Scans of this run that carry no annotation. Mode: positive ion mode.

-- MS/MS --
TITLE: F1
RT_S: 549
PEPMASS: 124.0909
|Mass|Rel. Int.|
|-----|-----|
|124.0927|999|
|83.0702|27|
|116.9829|12|
|121.1551|10|
|107.0663|9|
|84.0521|8|

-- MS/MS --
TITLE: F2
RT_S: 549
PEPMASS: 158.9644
|Mass|Rel. Int.|
|-----|-----|
|90.9834|999|
|108.9934|119|

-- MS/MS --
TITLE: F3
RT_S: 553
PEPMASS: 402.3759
|Mass|Rel. Int.|
|-----|-----|
|402.3781|999|
|400.3817|131|
|123.1230|113|
|132.9926|107|
|90.9872|104|
|151.1510|89|
|93.0742|82|
|369.3584|79|
|173.1398|76|
|262.2575|76|
|372.6800|76|
|400.2984|76|
|219.1762|73|
|312.8384|73|
|201.0562|70|
|337.0945|64|
|184.8918|61|
|370.3594|61|
|164.9091|55|
|134.1092|52|
|210.0224|52|
|275.2560|52|
|360.9969|52|
|214.0352|49|

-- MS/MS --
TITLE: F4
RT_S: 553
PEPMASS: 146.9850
|Mass|Rel. Int.|
|-----|-----|
|123.9714|999|
|146.9863|285|
|124.9745|94|
|122.9732|73|
|133.9665|53|
|121.9703|49|

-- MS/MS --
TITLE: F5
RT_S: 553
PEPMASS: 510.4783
|Mass|Rel. Int.|
|-----|-----|
|264.2731|999|
|492.4830|750|
|282.2754|296|
|265.2697|188|
|158.9695|144|
|508.5911|141|
|228.2361|133|
|494.4660|113|
|493.4692|111|
|132.9938|89|
|151.1509|89|
|493.4956|80|
|109.1083|77|
|237.2484|77|
|107.9744|75|
|342.7693|75|
|452.8925|75|
|219.1463|72|
|462.4666|72|
|472.3170|72|
|474.4577|72|
|216.9214|69|
|275.9519|69|
|283.2728|69|
|236.2422|66|
|252.2692|66|
|298.9631|66|
|97.1090|64|
|115.0429|64|
|140.0711|64|
|270.2761|64|
|355.0139|64|
|226.9491|61|
|274.2366|61|
|341.2060|61|
|344.7767|61|

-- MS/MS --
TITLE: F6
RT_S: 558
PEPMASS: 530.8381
|Mass|Rel. Int.|
|-----|-----|
|226.9539|999|
|158.9691|659|
|191.9105|142|
|90.9835|136|
|208.9142|127|
|252.8878|124|
|401.0155|90|
|120.9944|84|
|521.4529|84|
|227.1092|77|
|294.9408|77|
|528.4355|77|
|169.0404|71|
|209.8984|71|
|302.8180|71|
|357.8796|71|
|289.8059|68|
|451.0844|68|
|196.9749|65|
|306.8090|65|
|190.9729|62|
|286.2526|62|
|352.8096|62|
|507.8119|62|
|364.8225|56|
|461.2998|56|
|528.9690|56|
|167.1518|53|
|190.9069|53|
|270.8510|53|
|527.3898|53|
|471.3489|49|

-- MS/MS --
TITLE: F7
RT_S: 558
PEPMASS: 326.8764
|Mass|Rel. Int.|
|-----|-----|
|90.9838|999|
|158.9679|395|
|279.8987|70|
|200.9998|59|
|116.9804|47|
|120.9924|47|
|245.8928|47|
|257.0098|45|
|210.8890|41|
|261.9010|41|

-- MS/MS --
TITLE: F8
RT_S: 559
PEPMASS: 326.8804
|Mass|Rel. Int.|
|-----|-----|
|90.9837|999|
|158.9671|795|
|192.8757|101|
|159.9771|82|
|257.1159|79|
|200.8725|75|
|233.8970|72|
|325.2845|72|
|228.9013|70|
|321.1570|67|
|192.9074|63|
|238.8798|63|
|312.2268|63|
|120.0508|55|
|325.1620|55|
|208.9160|53|
|191.9029|51|
|279.9094|48|
|209.0852|41|

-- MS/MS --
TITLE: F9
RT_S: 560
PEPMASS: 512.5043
|Mass|Rel. Int.|
|-----|-----|
|512.5096|999|
|494.4943|929|
|495.4969|408|
|175.9599|280|
|476.4892|208|
|284.2969|138|
|184.8913|115|
|228.2366|103|
|80.9535|98|
|345.2394|95|
|190.9055|93|
|216.9281|88|
|304.3144|80|
|279.7045|78|
|254.2768|75|
|276.9603|70|
|364.9792|70|
|409.3380|70|
|81.0763|68|
|242.9291|68|
|452.1770|68|
|271.2942|65|
|281.1223|65|
|288.2841|65|
|510.4321|65|
|109.1072|60|
|135.0940|60|
|298.3083|60|
|322.3024|60|
|496.4845|58|
|185.8967|55|
|242.2496|55|
|254.2437|55|
|256.2526|55|
|266.2926|55|
|385.8839|55|

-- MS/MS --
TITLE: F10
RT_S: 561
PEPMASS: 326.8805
|Mass|Rel. Int.|
|-----|-----|
|90.9835|999|
|158.9673|738|
|261.8901|201|
|279.8992|135|
|264.2460|101|
|234.9062|91|
|158.9319|88|
|216.0466|88|
|209.9098|79|
|104.0139|72|
|140.0848|66|
|148.0161|66|
|185.8968|63|
|263.8829|60|
|192.1891|57|
|256.8868|57|
|269.2047|53|
|235.8987|50|

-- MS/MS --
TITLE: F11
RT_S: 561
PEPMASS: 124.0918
|Mass|Rel. Int.|
|-----|-----|
|124.0931|999|
|83.0675|26|
|84.0661|20|

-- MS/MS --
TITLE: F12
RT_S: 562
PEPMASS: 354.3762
|Mass|Rel. Int.|
|-----|-----|
|354.3748|999|
|90.9832|156|
|216.9244|117|
|226.9545|115|
|352.3528|84|
|97.1092|82|
|158.9717|76|
|211.1589|58|
|112.1174|48|
|158.9499|46|
|312.0488|46|
|327.3959|43|
|128.0673|41|
|103.0825|38|
|288.9731|36|
|161.1370|34|
|190.9083|34|
|239.9785|34|
|306.2328|34|
|310.3133|34|
|332.2124|34|
|80.9560|33|
|186.9878|33|
|163.0000|31|
|189.1107|31|
|284.8142|31|
|284.9824|31|
|217.0258|29|
|261.2428|29|
|284.1034|27|
|337.3023|27|

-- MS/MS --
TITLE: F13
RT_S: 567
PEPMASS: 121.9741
|Mass|Rel. Int.|
|-----|-----|
|121.9720|999|
|98.9450|51|
|103.9519|51|

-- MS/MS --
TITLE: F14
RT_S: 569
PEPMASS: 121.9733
|Mass|Rel. Int.|
|-----|-----|
|121.9704|999|
|121.8283|143|
|122.1019|121|
|121.0954|81|

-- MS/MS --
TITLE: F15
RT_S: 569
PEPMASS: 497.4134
|Mass|Rel. Int.|
|-----|-----|
|497.4105|999|
|226.9546|414|
|158.9688|318|
|90.9836|196|
|494.5720|93|
|362.9234|86|
|352.9202|81|
|465.3741|71|
|226.9195|64|
|473.7719|64|
|245.1436|59|
|341.3202|59|
|429.1640|59|
|427.3210|56|
|352.9555|54|
|113.0775|51|
|479.4979|49|
|495.1518|49|
|455.0009|47|
|326.8783|44|
|353.2563|42|
|466.3459|42|
|491.0620|42|
|365.1591|39|
|430.3360|39|
|467.3806|39|
|485.3746|39|

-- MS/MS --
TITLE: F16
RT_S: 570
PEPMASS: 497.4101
|Mass|Rel. Int.|
|-----|-----|
|497.4117|999|
|226.9557|238|
|158.9695|109|
|494.5657|90|
|90.9810|70|
|495.2914|69|
|466.3877|44|
|225.2288|39|
|447.3737|39|
|495.3897|38|
|297.1666|37|
|264.1247|36|
|404.9344|36|
|437.1913|36|
|475.4038|36|
|495.3301|36|
|257.1671|34|
|308.9595|34|
|450.4504|33|
|475.1306|33|
|494.7738|33|
|495.5796|32|
|386.3707|31|
|423.2376|29|
|461.4171|29|
|465.2820|29|
|80.9524|28|
|427.3105|28|
|456.3230|28|
|331.2252|27|
|495.4775|27|
|208.8864|25|
|326.8709|25|
|454.3296|25|
|133.0641|24|
|495.1888|24|

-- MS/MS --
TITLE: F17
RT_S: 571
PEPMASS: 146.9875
|Mass|Rel. Int.|
|-----|-----|
|123.9703|999|
|146.9848|220|
|133.9642|159|

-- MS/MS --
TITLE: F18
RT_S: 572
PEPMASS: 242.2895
|Mass|Rel. Int.|
|-----|-----|
|242.2870|999|
|85.1079|125|
|180.1821|66|
|174.0830|57|
|123.1197|53|
|160.0959|35|

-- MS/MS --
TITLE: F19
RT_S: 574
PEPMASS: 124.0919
|Mass|Rel. Int.|
|-----|-----|
|124.0930|999|
|83.0649|15|
|84.0530|13|
|119.9898|7|
|82.0769|5|

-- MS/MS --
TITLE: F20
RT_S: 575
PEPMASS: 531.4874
|Mass|Rel. Int.|
|-----|-----|
|531.4898|999|
|226.9552|643|
|158.9693|167|
|90.9832|117|
|362.9273|78|
|190.9126|57|
|184.8926|47|
|207.1322|43|
|529.4098|43|
|352.8024|41|
|120.9815|40|
|327.8999|40|
|191.9058|37|
|362.0523|37|
|197.0209|35|
|227.0038|35|
|485.1407|35|
|367.1593|33|
|151.1585|31|
|529.4524|31|
|528.5649|30|
|212.1042|27|
|442.8398|27|
|235.1353|26|
|254.2771|26|

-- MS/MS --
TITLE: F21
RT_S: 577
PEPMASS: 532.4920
|Mass|Rel. Int.|
|-----|-----|
|226.9537|999|
|532.4898|712|
|158.9705|393|
|90.9830|163|
|530.8505|92|
|367.2751|69|
|491.0061|67|
|240.2755|63|
|529.5367|63|
|200.9698|57|
|165.9135|51|
|347.0610|47|
|310.8341|45|
|235.9629|43|
|352.8035|43|
|420.2921|43|
|135.0149|41|
|175.0850|41|
|327.0005|41|
|435.0365|41|
|469.7720|41|

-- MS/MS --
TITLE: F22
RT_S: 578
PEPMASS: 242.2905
|Mass|Rel. Int.|
|-----|-----|
|242.2887|999|
|159.1662|101|
|131.0717|57|
|161.1355|53|
|174.0187|50|
|225.1107|48|
|83.8712|42|
|126.1451|40|
|172.9832|40|
|184.8915|35|
|199.1278|35|
|182.0428|33|

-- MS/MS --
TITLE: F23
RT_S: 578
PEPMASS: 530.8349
|Mass|Rel. Int.|
|-----|-----|
|226.9541|999|
|158.9687|485|
|90.9850|308|
|460.6587|154|
|285.2963|108|
|165.0950|102|
|241.0489|98|
|259.1731|95|
|510.5172|95|
|163.0824|92|
|174.9564|82|
|191.9061|82|
|184.8922|79|
|226.9220|79|
|313.2082|79|
|359.1488|79|
|271.2832|75|
|509.5134|75|
|228.9575|72|
|528.1838|72|
|529.0078|72|
|191.8914|69|
|510.4900|69|
|227.9581|65|
|390.2611|65|
|479.8356|65|
|484.9464|65|
|115.9639|62|
|163.0053|62|
|182.1069|62|
|366.8506|62|
|396.2227|62|
|315.9676|59|
|460.9448|59|
|527.4732|59|
|151.1551|56|

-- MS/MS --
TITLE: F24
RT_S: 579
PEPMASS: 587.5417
|Mass|Rel. Int.|
|-----|-----|
|587.5448|999|
|352.8977|192|
|570.5176|161|
|90.9846|136|
|80.9586|125|
|226.9509|123|
|218.9242|114|
|216.9273|103|
|257.0442|98|
|284.9059|87|
|545.0226|80|
|538.4559|78|
|584.3776|78|
|264.2723|74|
|179.0730|71|
|518.9003|71|
|285.7948|67|
|325.9994|65|
|503.2152|65|
|135.0117|62|
|216.8680|62|
|547.8210|62|
|385.0630|60|
|170.0337|54|
|200.1335|54|
|284.9678|54|
|382.9532|54|
|392.1736|54|
|403.2515|54|
|148.0082|51|
|282.2772|51|
|585.5056|51|
|317.1939|49|
|264.2050|47|
|494.8965|47|
|585.3173|47|

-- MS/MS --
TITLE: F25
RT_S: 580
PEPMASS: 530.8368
|Mass|Rel. Int.|
|-----|-----|
|226.9540|999|
|158.9695|285|
|90.9837|192|
|227.9609|167|
|451.0006|82|
|460.9541|74|
|108.9982|72|
|279.0768|63|
|325.9978|63|
|206.0787|49|
|175.0464|47|
|336.0961|47|
|498.9149|47|
|307.8209|46|
|347.7793|46|

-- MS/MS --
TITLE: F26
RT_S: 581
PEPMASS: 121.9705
|Mass|Rel. Int.|
|-----|-----|
|121.9730|999|
|82.0728|79|
|98.0153|66|

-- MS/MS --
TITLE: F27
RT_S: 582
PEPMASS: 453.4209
|Mass|Rel. Int.|
|-----|-----|
|453.4224|999|
|216.9230|175|
|451.2370|130|
|450.4260|128|
|451.3936|109|
|451.3425|101|
|101.0789|80|
|168.1782|80|
|451.3071|74|
|319.0757|72|
|451.4245|72|
|220.1096|69|
|184.1367|66|
|450.3951|66|
|255.1205|64|
|450.2592|64|
|204.9889|61|
|285.2371|61|
|451.1938|61|
|218.9172|58|
|121.1032|56|
|284.9086|56|
|361.2407|56|
|407.1329|56|
|412.1313|56|
|451.0745|56|
|307.1476|53|
|386.9934|53|
|414.9966|53|
|317.2067|50|
|374.3531|50|
|405.9908|50|
|450.3192|50|
|80.9566|48|
|148.9372|48|
|324.0729|48|

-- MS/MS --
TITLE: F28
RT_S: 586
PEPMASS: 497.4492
|Mass|Rel. Int.|
|-----|-----|
|497.4493|999|
|226.9583|412|
|90.9829|196|
|158.9677|159|
|331.1961|91|
|430.9930|68|
|282.8291|66|
|359.2194|62|
|161.1339|59|
|435.2346|57|
|465.4259|55|
|135.0985|46|
|175.1158|46|
|246.2090|46|
|121.0820|44|
|243.9480|44|
|292.9567|44|
|494.4276|44|
|227.9676|42|
|268.8284|42|
|294.9455|42|
|326.8629|42|
|137.0636|40|
|190.9760|40|
|447.9805|38|
|455.4052|38|
|314.2792|37|
|495.2478|37|
|129.9960|35|
|449.2146|35|
|450.9292|35|
|494.4682|35|
|227.9492|31|
|231.1926|31|

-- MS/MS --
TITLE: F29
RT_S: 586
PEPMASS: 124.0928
|Mass|Rel. Int.|
|-----|-----|
|124.0928|999|
|83.0674|12|

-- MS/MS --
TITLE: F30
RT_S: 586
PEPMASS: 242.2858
|Mass|Rel. Int.|
|-----|-----|
|107.9723|999|
|116.9566|471|
|199.2259|414|
|90.9836|371|
|85.1098|357|
|175.0363|357|
|225.1212|328|
|202.9973|314|
|145.0823|286|
|204.1150|271|
|186.9479|243|

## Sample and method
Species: Homo sapiens
Acquired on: impact
Preparation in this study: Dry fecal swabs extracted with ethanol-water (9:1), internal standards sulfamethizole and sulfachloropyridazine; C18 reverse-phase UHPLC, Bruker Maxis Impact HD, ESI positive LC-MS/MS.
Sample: clinical group: healthy; time: day 2; material: feces; method: C18 reverse phase, ESI positive, Maxis Impact HD; extract: ethanol-water (9:1)
Data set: Malawi Legume Study
